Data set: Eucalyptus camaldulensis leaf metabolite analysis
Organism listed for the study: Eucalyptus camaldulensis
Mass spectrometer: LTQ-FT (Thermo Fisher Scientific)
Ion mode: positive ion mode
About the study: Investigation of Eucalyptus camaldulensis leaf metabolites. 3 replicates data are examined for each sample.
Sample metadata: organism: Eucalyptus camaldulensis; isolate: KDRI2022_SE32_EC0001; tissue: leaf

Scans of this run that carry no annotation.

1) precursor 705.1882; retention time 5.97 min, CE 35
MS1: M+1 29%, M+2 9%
(543.156 999)

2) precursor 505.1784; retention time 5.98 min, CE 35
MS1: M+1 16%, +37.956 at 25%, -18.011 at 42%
(148.002 30)
(159.173 40)
(163.024 55)
(175.219 58)
(181.105 34)
(206.096 33)
(212.945 18)
(230.257 14)
(253.114 48)
(270.846 26)
(276.180 33)
(289.075 46)
(304.304 45)
(306.705 164)
(307.347 19)
(324.904 757)
(326.149 43)
(342.897 237)
(357.710 194)
(369.029 98)
(372.323 28)
(385.387 31)
(393.098 147)
(406.911 190)
(412.139 39)
(425.252 24)
(458.126 35)
(461.219 27)
(467.210 29)
(469.027 43)
(477.370 69)
(486.807 999)
(488.345 113)

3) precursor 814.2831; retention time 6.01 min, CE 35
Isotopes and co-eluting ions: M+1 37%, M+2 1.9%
(271.110 24)
(288.912 40)
(306.148 11)
(306.929 48)
(310.050 26)
(323.311 14)
(324.885 862)
(342.917 160)
(450.676 31)
(468.365 10)
(472.201 11)
(485.347 14)
(486.217 100)
(486.923 999)
(504.754 378)
(652.000 375)

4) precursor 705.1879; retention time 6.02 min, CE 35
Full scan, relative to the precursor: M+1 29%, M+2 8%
(543.139 999)

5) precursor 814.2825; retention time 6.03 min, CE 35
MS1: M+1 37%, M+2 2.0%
(270.937 37)
(288.902 36)
(306.786 35)
(310.041 13)
(324.860 732)
(342.136 28)
(342.941 135)
(450.905 13)
(486.793 999)
(504.226 56)
(504.843 323)
(634.079 13)
(652.015 284)

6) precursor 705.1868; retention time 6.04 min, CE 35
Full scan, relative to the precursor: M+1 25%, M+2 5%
(543.131 999)

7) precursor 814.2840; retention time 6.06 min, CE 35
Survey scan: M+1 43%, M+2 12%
(270.917 29)
(289.026 41)
(306.133 16)
(306.928 24)
(310.036 14)
(324.880 787)
(342.828 157)
(450.841 19)
(486.172 130)
(486.980 999)
(504.224 67)
(504.844 389)
(634.203 10)
(651.923 316)

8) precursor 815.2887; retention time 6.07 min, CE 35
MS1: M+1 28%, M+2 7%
(270.928 17)
(288.835 50)
(305.896 11)
(306.829 44)
(310.145 39)
(324.224 41)
(324.887 714)
(326.028 108)
(342.806 167)
(343.737 37)
(450.830 17)
(468.949 18)
(481.807 18)
(486.842 999)
(487.865 159)
(504.781 354)
(505.833 100)
(634.036 18)
(648.718 12)
(651.984 272)
(653.068 118)

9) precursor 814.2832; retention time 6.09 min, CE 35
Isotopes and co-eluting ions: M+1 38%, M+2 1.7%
(271.042 30)
(288.846 45)
(306.944 40)
(310.133 24)
(324.864 733)
(342.935 152)
(450.809 20)
(486.799 999)
(504.277 80)
(504.961 284)
(652.002 318)

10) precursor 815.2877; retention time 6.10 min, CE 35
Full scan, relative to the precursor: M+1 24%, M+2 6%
(271.056 28)
(289.064 38)
(289.941 17)
(306.829 35)
(307.676 31)
(310.188 31)
(311.258 21)
(324.330 86)
(324.953 673)
(325.988 277)
(342.827 144)
(343.870 29)
(385.844 12)
(433.942 13)
(450.693 11)
(486.727 999)
(487.779 578)
(504.841 399)
(505.819 168)
(645.433 12)
(652.026 329)
(653.027 187)
(778.546 13)
(797.343 16)

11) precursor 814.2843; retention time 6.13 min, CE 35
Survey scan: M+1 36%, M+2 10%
(271.162 31)
(288.908 48)
(306.860 29)
(310.176 17)
(324.936 750)
(342.103 23)
(343.010 111)
(450.979 19)
(486.780 999)
(504.071 31)
(504.813 336)
(634.110 15)
(651.951 340)

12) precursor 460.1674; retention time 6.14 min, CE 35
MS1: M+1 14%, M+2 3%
(130.060 34)
(148.131 999)
(442.314 16)

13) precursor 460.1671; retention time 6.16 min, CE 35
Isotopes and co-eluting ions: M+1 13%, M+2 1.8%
(130.142 30)
(148.029 999)
(441.981 14)

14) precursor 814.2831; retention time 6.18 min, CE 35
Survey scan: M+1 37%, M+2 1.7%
(271.021 32)
(289.108 42)
(306.752 41)
(310.111 37)
(324.908 855)
(342.879 202)
(450.858 19)
(468.952 13)
(481.107 13)
(483.004 12)
(486.214 142)
(486.954 999)
(498.812 14)
(504.719 478)
(527.196 11)
(561.334 15)
(605.671 23)
(651.972 354)
(682.290 10)
(738.210 19)
(739.217 25)
(796.328 11)

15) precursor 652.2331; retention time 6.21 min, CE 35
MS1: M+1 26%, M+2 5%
(241.074 20)
(270.920 67)
(288.925 117)
(307.039 55)
(310.208 61)
(324.836 999)
(342.270 109)
(342.987 615)
(471.921 14)
(489.983 173)
(606.335 12)

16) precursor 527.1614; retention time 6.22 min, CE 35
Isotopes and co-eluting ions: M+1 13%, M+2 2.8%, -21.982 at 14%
(347.191 13)
(365.127 999)

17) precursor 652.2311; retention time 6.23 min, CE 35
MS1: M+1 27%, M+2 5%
(252.978 23)
(271.116 72)
(288.834 120)
(306.732 102)
(310.067 34)
(324.320 172)
(324.995 999)
(342.143 118)
(342.823 637)
(413.178 14)
(433.037 13)
(450.463 13)
(486.505 16)
(487.206 10)
(489.986 163)
(504.911 36)
(633.309 16)
(634.474 11)

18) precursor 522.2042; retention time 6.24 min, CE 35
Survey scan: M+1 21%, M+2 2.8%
(161.979 23)
(199.195 37)
(271.129 25)
(281.226 60)
(306.673 20)
(324.876 247)
(336.305 17)
(340.792 42)
(342.770 999)
(408.044 24)
(451.014 16)
(486.833 106)
(504.448 155)
(505.138 164)

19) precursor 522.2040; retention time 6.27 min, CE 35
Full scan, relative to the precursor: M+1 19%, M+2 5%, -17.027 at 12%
(162.882 29)
(221.132 15)
(288.732 17)
(325.202 172)
(329.400 26)
(337.282 62)
(342.887 999)
(415.004 74)
(487.122 32)
(495.659 21)
(501.986 18)
(503.919 99)
(507.171 22)

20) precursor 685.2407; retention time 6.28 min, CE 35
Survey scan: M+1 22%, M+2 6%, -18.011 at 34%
(195.205 170)
(215.245 58)
(272.187 208)
(287.278 35)
(331.183 83)
(331.970 116)
(345.121 26)
(363.446 29)
(391.445 56)
(392.417 45)
(394.967 93)
(419.514 190)
(420.398 59)
(463.550 36)
(523.437 70)
(558.452 260)
(560.390 74)
(598.370 999)
(599.630 131)
(612.452 62)
(641.461 69)
(657.796 29)

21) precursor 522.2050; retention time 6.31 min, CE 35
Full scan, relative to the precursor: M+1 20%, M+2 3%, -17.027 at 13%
(163.213 459)
(412.986 600)
(504.936 999)

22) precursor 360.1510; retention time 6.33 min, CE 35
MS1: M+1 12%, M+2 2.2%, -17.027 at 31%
(127.003 42)
(145.054 38)
(162.942 74)
(180.072 50)
(198.146 47)
(259.079 26)
(276.832 48)
(288.881 143)
(306.285 16)
(306.946 107)
(324.799 999)
(342.210 100)
(342.836 589)

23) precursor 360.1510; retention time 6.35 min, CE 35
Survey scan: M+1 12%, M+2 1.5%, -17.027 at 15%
(127.120 38)
(144.966 39)
(163.008 59)
(180.083 47)
(198.116 53)
(258.316 10)
(259.018 29)
(276.712 52)
(288.325 17)
(288.939 136)
(306.293 33)
(307.000 90)
(324.794 999)
(342.768 723)

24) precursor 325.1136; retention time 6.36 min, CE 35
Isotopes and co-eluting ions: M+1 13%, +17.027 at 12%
(97.127 20)
(127.012 113)
(145.059 140)
(163.103 219)
(165.177 13)
(199.114 22)
(211.005 14)
(216.878 24)
(223.060 28)
(229.001 16)
(240.839 14)
(247.105 30)
(253.003 108)
(257.997 20)
(258.905 145)
(268.173 254)
(269.226 397)
(271.003 263)
(288.839 999)
(306.978 93)

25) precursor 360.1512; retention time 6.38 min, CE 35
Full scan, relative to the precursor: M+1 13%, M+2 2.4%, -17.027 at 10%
(127.078 41)
(145.154 29)
(162.980 52)
(180.068 68)
(198.171 62)
(258.976 38)
(288.898 156)
(306.305 38)
(307.025 95)
(324.781 999)
(342.255 145)
(342.884 545)

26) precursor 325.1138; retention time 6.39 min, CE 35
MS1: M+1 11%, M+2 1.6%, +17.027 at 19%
(97.126 20)
(109.128 14)
(127.109 106)
(145.064 155)
(162.932 242)
(165.179 12)
(192.932 10)
(199.149 25)
(211.101 15)
(216.936 21)
(222.897 25)
(229.107 16)
(241.091 13)
(247.060 44)
(253.040 81)
(259.058 106)
(268.209 254)
(269.148 327)
(271.086 280)
(288.831 999)
(306.983 87)

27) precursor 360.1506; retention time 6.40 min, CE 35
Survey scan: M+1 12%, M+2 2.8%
(127.126 57)
(145.047 45)
(162.936 69)
(180.060 63)
(198.068 63)
(259.003 43)
(276.856 56)
(288.920 179)
(306.315 35)
(307.017 99)
(324.274 212)
(324.985 999)
(342.756 847)

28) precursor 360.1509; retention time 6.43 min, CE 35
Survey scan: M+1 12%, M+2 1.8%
(127.049 43)
(145.076 36)
(163.024 54)
(180.074 59)
(198.129 48)
(258.776 39)
(276.725 63)
(288.900 152)
(306.182 17)
(306.854 95)
(324.786 999)
(342.765 688)

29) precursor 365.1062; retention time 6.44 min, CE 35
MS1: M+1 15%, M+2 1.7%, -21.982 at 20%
(185.027 660)
(203.064 999)

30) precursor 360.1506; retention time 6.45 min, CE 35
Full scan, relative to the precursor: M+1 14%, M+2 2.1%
(127.066 41)
(145.009 40)
(163.009 53)
(180.096 57)
(198.151 50)
(258.822 45)
(288.304 19)
(289.035 147)
(306.036 16)
(306.837 113)
(323.128 13)
(324.790 999)
(342.775 706)

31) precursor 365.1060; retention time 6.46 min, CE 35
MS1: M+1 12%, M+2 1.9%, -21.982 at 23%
(185.105 647)
(203.038 999)

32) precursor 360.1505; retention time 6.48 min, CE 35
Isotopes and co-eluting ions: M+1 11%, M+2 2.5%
(127.024 34)
(145.038 35)
(163.013 53)
(180.068 50)
(198.170 50)
(258.974 31)
(276.838 52)
(288.947 168)
(306.240 18)
(306.875 112)
(324.766 999)
(342.172 90)
(342.870 597)

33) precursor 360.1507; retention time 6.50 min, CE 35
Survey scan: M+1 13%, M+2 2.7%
(127.157 66)
(145.029 50)
(163.114 57)
(180.085 69)
(180.998 10)
(198.170 61)
(258.878 52)
(276.841 61)
(288.805 184)
(306.116 21)
(306.900 117)
(324.359 293)
(325.018 999)
(341.243 12)
(342.253 132)
(342.856 781)

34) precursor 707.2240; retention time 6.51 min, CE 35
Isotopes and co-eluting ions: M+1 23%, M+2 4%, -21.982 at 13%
(365.298 72)
(383.375 12)
(468.154 17)
(498.365 55)
(525.383 66)
(527.309 127)
(540.741 10)
(542.846 13)
(543.581 91)
(544.476 111)
(545.218 999)
(616.487 20)
(647.560 23)

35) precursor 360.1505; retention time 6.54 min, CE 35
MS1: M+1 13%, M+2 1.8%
(127.040 41)
(145.076 40)
(162.915 56)
(180.068 56)
(198.142 52)
(259.039 42)
(276.695 67)
(289.053 139)
(306.292 32)
(306.930 110)
(324.187 161)
(324.869 999)
(342.108 86)
(342.918 789)

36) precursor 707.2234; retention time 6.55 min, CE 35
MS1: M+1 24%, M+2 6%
(363.368 35)
(424.995 247)
(441.179 50)
(527.214 116)
(539.274 72)
(543.029 101)
(544.219 203)
(545.170 999)
(610.277 93)
(662.140 62)
(688.964 92)

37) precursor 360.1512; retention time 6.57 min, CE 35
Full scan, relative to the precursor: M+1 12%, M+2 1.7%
(127.151 50)
(145.050 41)
(163.068 56)
(180.042 55)
(198.080 56)
(258.932 40)
(276.771 56)
(288.910 183)
(306.891 141)
(324.194 160)
(324.968 999)
(342.786 830)

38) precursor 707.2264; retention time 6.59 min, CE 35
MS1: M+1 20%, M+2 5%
(261.043 61)
(304.967 22)
(321.141 84)
(365.245 51)
(380.904 66)
(407.055 62)
(415.075 45)
(425.015 150)
(471.123 35)
(482.894 34)
(484.469 51)
(485.098 91)
(496.158 65)
(499.265 25)
(527.226 37)
(535.679 117)
(542.942 33)
(544.390 65)
(545.231 999)
(602.870 53)
(609.199 37)
(636.444 153)
(663.346 92)
(671.481 23)
(689.551 65)

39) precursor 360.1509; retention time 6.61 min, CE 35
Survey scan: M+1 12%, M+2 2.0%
(127.073 62)
(145.030 55)
(163.079 75)
(180.098 68)
(181.005 13)
(198.090 68)
(258.984 50)
(289.092 141)
(306.158 18)
(306.918 155)
(324.333 301)
(324.936 999)
(342.174 168)
(342.942 812)
(351.083 12)

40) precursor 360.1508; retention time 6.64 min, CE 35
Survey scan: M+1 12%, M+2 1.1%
(127.054 40)
(145.021 44)
(163.059 58)
(180.069 66)
(198.138 70)
(243.002 12)
(247.051 13)
(258.989 42)
(288.293 32)
(288.955 159)
(306.853 146)
(324.311 188)
(324.983 999)
(342.714 919)
(350.796 12)
